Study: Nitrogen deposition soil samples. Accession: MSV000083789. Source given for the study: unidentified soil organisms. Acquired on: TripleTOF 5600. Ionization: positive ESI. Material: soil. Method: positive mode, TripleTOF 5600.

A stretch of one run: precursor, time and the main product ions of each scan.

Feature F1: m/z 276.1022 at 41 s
58.069 8
67.045 3
84.078 13
97.036 26
141.012 53
166.992 13
185.052 24
200.085 100
244.083 60

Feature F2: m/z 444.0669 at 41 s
85.029 1
98.976 40
101.948 1
110.976 8
124.991 6
134.971 2
140.987 6
143.002 6
152.986 5
158.997 48
161.973 1
170.997 25
177.010 2
182.997 42
191.039 1
201.011 22
213.008 2
219.020 4
231.022 3
243.019 36
261.030 64
262.034 1
264.008 7
279.022 2
282.013 28
321.050 15
381.074 29
444.069 100

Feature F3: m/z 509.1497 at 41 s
98.976 8
98.985 2
142.997 1
158.995 5
182.995 3
183.011 5
201.010 4
243.019 5
261.031 6
291.065 23
403.123 34
417.038 7
417.056 8
509.147 100

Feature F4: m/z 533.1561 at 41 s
73.029 3
85.030 5
98.977 3
127.039 4
143.014 4
145.051 4
158.998 12
161.032 5
182.032 11
182.996 4
191.038 14
200.045 7
201.012 4
219.018 7
231.021 6
243.018 7
261.027 11
272.066 25
273.025 4
279.042 3
281.070 39
321.052 10
344.047 2
362.098 100
381.075 18
382.071 3
441.088 3
533.150 7

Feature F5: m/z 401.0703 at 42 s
69.031 8
85.029 5
94.998 15
97.025 33
109.012 21
139.023 27
143.020 88
155.027 13
167.017 13
185.028 42
220.998 57
227.042 50
245.052 100
305.075 58
365.085 39
401.070 51

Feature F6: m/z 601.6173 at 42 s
98.981 44
110.976 18
140.986 30
152.984 5
159.000 24
170.999 56
180.005 17
182.998 49
231.022 26
243.018 13
261.024 21
381.054 17
381.080 25
441.098 36
444.064 72
492.119 38
552.123 45
552.146 65
552.638 100

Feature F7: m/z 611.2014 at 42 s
85.030 31
91.044 11
106.054 10
109.032 3
127.042 12
145.048 51
163.062 100
261.032 10
267.001 13
268.002 3
269.014 3
269.107 8
325.116 87
343.127 9
356.064 3
356.089 6
381.090 27
401.985 6
417.047 25
611.199 12

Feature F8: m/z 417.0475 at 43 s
84.960 2
98.975 60
110.975 12
124.990 8
125.001 3
140.989 21
143.003 17
152.986 7
158.997 50
170.999 35
182.996 67
189.009 3
201.009 31
219.022 3
231.030 3
240.026 6
243.018 100
261.031 74
273.031 3
321.049 7
321.071 4
381.072 69
417.046 25

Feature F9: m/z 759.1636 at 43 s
170.996 2
243.020 7
261.027 22
321.052 9
365.113 5
381.068 43
417.043 51
441.089 26
723.178 100
723.246 2
759.152 44

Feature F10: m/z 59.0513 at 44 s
41.041 4
42.013 8
42.019 4
42.024 2
43.021 100
44.027 4
59.049 2

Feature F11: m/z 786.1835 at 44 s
243.014 5
261.029 10
282.014 4
381.070 9
441.088 3
444.064 100
723.182 17

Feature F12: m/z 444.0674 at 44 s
84.960 1
85.031 1
98.976 41
110.976 7
112.994 1
124.992 4
140.989 6
143.002 7
152.988 6
156.983 3
158.998 43
170.996 13
182.998 35
185.005 2
201.008 18
219.022 6
221.994 4
231.022 7
243.019 40
261.029 54
263.999 3
273.070 2
279.049 3
282.016 23
303.048 1
321.051 11
381.072 25
444.069 100

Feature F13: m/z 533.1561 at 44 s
73.030 5
85.031 6
97.028 3
98.974 4
98.981 5
124.992 4
127.042 6
143.019 3
145.049 6
146.022 4
159.000 12
161.027 6
182.033 22
182.999 11
191.039 26
200.045 15
201.012 7
219.017 6
231.020 6
243.014 19
261.030 14
272.064 23
279.030 4
281.070 46
321.051 4
362.098 100
365.112 6
381.074 36

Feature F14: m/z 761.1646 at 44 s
98.974 7
158.995 12
243.014 14
261.027 38
261.046 12
263.034 7
321.049 5
322.060 5
362.110 8
365.099 19
366.108 20
381.074 54
382.085 3
383.065 3
399.086 9
417.047 6
419.045 83
441.092 38
603.160 7
723.171 98
723.193 92
725.181 37
725.229 8
761.170 100

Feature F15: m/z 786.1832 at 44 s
201.010 2
243.022 5
261.027 8
282.013 7
321.046 2
381.059 2
381.077 8
441.107 6
444.069 100
723.174 13
723.206 9
786.176 32

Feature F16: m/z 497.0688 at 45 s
98.976 3
158.995 8
182.993 11
201.001 7
243.017 19
261.029 43
282.015 8
321.048 5
381.078 33
417.046 36
444.072 100

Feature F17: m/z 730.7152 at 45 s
85.028 4
145.050 11
163.064 20
203.041 6
261.035 7
321.057 13
325.113 24
360.149 67
360.183 9
365.114 100
381.074 23
417.040 25
605.057 4
723.186 26
723.211 10

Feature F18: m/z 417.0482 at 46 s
68.965 4
69.033 2
85.026 5
98.977 26
110.977 7
124.994 13
140.983 15
143.005 13
158.997 38
170.996 21
179.994 2
182.995 47
201.002 28
213.005 10
231.023 8
243.020 100
261.026 56
321.056 3
381.071 72
417.045 26

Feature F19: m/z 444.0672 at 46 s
68.968 1
98.977 22
110.976 5
124.991 7
140.984 6
143.002 3
152.984 2
156.983 2
158.995 30
164.984 1
170.997 17
182.995 29
201.008 16
213.008 2
219.024 3
221.992 2
231.015 1
240.023 2
243.018 31
261.028 43
264.010 4
273.038 1
279.039 1
282.014 19
321.049 19
381.071 32
399.079 4
444.066 100

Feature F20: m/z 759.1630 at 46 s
201.008 2
243.029 3
261.029 10
321.050 8
365.105 9
381.068 56
399.089 4
417.048 40
441.079 13
441.097 13
603.159 3
723.185 100

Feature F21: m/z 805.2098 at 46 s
85.027 11
163.062 5
360.148 29
365.094 22
365.109 7
366.115 22
462.177 42
463.059 100

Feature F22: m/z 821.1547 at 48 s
145.058 4
163.058 5
316.969 6
479.040 100

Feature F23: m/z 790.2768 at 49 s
85.029 8
106.048 12
163.060 25
163.067 4
223.012 4
265.029 9
269.102 7
286.007 3
289.097 2
321.052 12
325.118 14
365.103 28
365.122 13
385.056 8
430.149 14
446.063 15
447.052 9
448.058 100
487.179 3
648.185 26
689.230 14

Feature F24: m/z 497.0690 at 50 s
98.978 5
158.997 17
170.993 10
182.994 16
201.010 12
243.008 8
243.026 8
261.021 29
261.036 16
282.005 6
381.066 17
381.077 15
417.046 10
444.068 100
444.091 18

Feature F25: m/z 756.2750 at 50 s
85.025 14
85.031 5
86.032 14
145.046 6
163.064 77
326.120 82
360.151 100
365.098 14
365.116 10

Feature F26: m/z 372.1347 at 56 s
73.048 74
74.046 6
266.991 16
268.004 100
356.059 24
356.076 91

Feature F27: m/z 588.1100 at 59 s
152.984 8
199.031 12
215.023 7
225.005 19
243.014 10
257.028 11
275.051 6
341.066 3
359.070 13
435.079 7
453.091 18
495.095 37
495.113 39
525.112 100
525.132 23
588.102 26

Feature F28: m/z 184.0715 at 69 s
55.959 4
71.051 3
71.060 6
71.952 19
72.937 2
84.961 14
97.972 3
101.950 100
104.112 4
124.052 2
128.061 2
142.972 3

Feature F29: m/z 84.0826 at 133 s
41.041 31
42.037 100
43.057 22
68.053 4

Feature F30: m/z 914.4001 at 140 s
87.048 5
127.040 10
129.065 7
145.048 6
159.068 14
177.076 100
178.076 6
226.120 4
353.147 33
529.221 3
705.272 9

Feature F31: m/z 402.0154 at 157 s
59.075 4
72.083 2
132.102 100
149.026 6
190.968 16
322.056 33
402.012 39

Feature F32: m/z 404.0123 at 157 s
59.074 14
132.101 100
197.122 5
261.054 8

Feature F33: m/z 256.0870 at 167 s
45.038 5
55.057 5
56.968 7
81.959 5
84.961 11
88.077 5
89.058 11
97.991 12
101.947 6
109.993 5
113.967 5
133.087 14
135.015 11
137.026 16
140.918 9
152.040 19
154.051 5
165.021 18
180.036 6
180.072 14
190.050 4
191.038 11
192.074 8
208.074 5
210.080 100
214.919 9
228.091 6
256.086 7

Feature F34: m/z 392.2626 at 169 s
43.024 3
87.046 40
114.089 2
149.022 13
150.026 20
392.261 100

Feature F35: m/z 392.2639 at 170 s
43.021 3
58.069 2
71.087 1
73.047 1
87.045 49
149.024 11
150.026 5
167.030 2
181.054 2
194.119 1
268.996 1
306.233 12
351.070 2
357.058 4
392.262 100

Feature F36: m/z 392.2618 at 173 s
43.021 3
87.045 51
149.025 16
150.026 6
221.038 2
306.228 11
339.057 2
392.261 100

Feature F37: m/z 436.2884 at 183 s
43.021 3
46.070 3
84.962 3
87.045 51
149.023 19
159.085 2
178.048 3
197.043 2
238.076 2
242.920 4
298.083 6
302.128 3
350.250 9
400.129 3
436.293 100

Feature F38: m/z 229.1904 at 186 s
42.036 4
46.069 100
55.059 24
56.967 30
74.929 11
79.057 9
83.050 12
84.962 91
91.053 19
95.084 13
98.979 13
109.104 7
121.101 22
183.071 35
194.118 9
201.087 9

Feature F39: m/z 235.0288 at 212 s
43.021 15
68.988 10
73.029 21
77.042 11
84.960 11
95.088 6
98.972 12
99.010 3
105.077 3
129.069 14
142.948 49
154.985 46
156.078 15
156.999 8
171.005 20
172.994 82
173.031 100
174.933 4
177.127 4
189.018 8
189.027 17
191.009 19
217.022 79
219.006 18

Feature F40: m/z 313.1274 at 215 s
55.058 6
57.068 6
79.058 2
84.961 4
89.062 4
91.056 43
107.047 9
149.025 23
177.053 15
179.068 8
179.087 3
183.043 11
209.075 53
213.073 24
249.128 26
267.089 13
313.132 100

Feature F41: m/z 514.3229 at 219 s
87.045 4
89.055 4
101.067 11
101.096 7
119.065 5
133.080 11
155.069 5
173.077 13
187.099 3
205.100 19
207.161 100
224.177 13
224.185 20
291.142 75
308.166 12

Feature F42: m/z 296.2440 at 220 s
45.035 8
46.068 100
89.061 11
133.085 10
145.125 4
149.023 11
195.123 9
251.183 29
296.243 14

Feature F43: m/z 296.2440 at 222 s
45.037 10
46.069 100
89.061 14
113.029 2
132.011 3
133.086 4
149.024 9
177.115 5
195.122 5
251.185 31

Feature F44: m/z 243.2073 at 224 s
46.068 100
56.966 11
67.056 17
70.943 18
77.040 4
79.054 15
80.059 4
81.075 6
84.957 4
84.963 13
91.057 13
100.956 14
101.949 7
105.070 10
110.973 5
111.959 7
111.969 34
114.950 10
121.102 10
129.062 5
135.076 5
135.117 27
149.060 11
160.994 18
163.111 6
181.125 19
197.053 7
197.087 33

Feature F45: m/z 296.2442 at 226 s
45.038 13
46.068 100
73.033 4
80.049 8
89.061 16
90.064 10
101.094 7
133.085 8
133.090 2
145.121 4
149.022 14
193.055 4
195.127 4
251.179 33

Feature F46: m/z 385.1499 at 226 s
79.051 7
102.090 2
117.101 6
195.064 38
211.064 24
213.067 14
213.120 6
281.098 23
299.113 14
368.062 15
385.152 100

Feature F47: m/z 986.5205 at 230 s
86.098 1
256.126 1
267.172 2
478.291 1
504.282 3
521.310 2
522.289 14
539.320 11
587.333 5
604.339 6
604.377 1
605.320 10
622.349 3
943.505 1
969.488 24
969.575 1
986.522 100

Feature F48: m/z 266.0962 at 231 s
46.072 2
59.051 2
84.958 4
91.053 4
95.051 3
101.954 5
116.067 3
120.975 2
130.057 2
130.068 2
137.973 2
147.989 3
158.062 3
164.026 20
179.018 10
187.097 16
194.038 9
196.064 6
203.107 3
208.054 28
215.091 13
220.115 2
221.065 8
222.064 16
237.056 13
250.068 9
251.068 54
266.096 100

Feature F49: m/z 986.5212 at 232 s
193.134 1
256.127 1
267.174 1
347.182 1
448.211 1
460.285 1
478.284 1
478.306 2
478.331 1
496.329 1
504.284 2
522.295 15
539.313 12
561.329 2
587.288 2
587.323 3
604.355 9
605.305 1
605.340 3
622.358 3
735.434 1
925.463 1
943.507 2
943.549 3
969.481 20
969.524 3
969.553 1
986.513 100

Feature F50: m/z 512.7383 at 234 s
70.069 12
138.055 5
232.079 9
250.086 6
343.166 15
368.149 16
376.655 40
376.677 4
420.186 17
434.191 34
434.687 17
475.258 18
498.232 18
504.213 28
504.726 42
512.733 100

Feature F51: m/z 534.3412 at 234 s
72.080 2
110.072 12
138.074 10
155.099 8
164.119 12
171.156 3
209.142 24
237.134 5
263.179 3
265.131 10
291.189 7
318.193 17
336.196 6
336.213 2
363.225 4
364.211 4
407.277 2
435.283 21
506.327 7
506.360 10
534.334 100
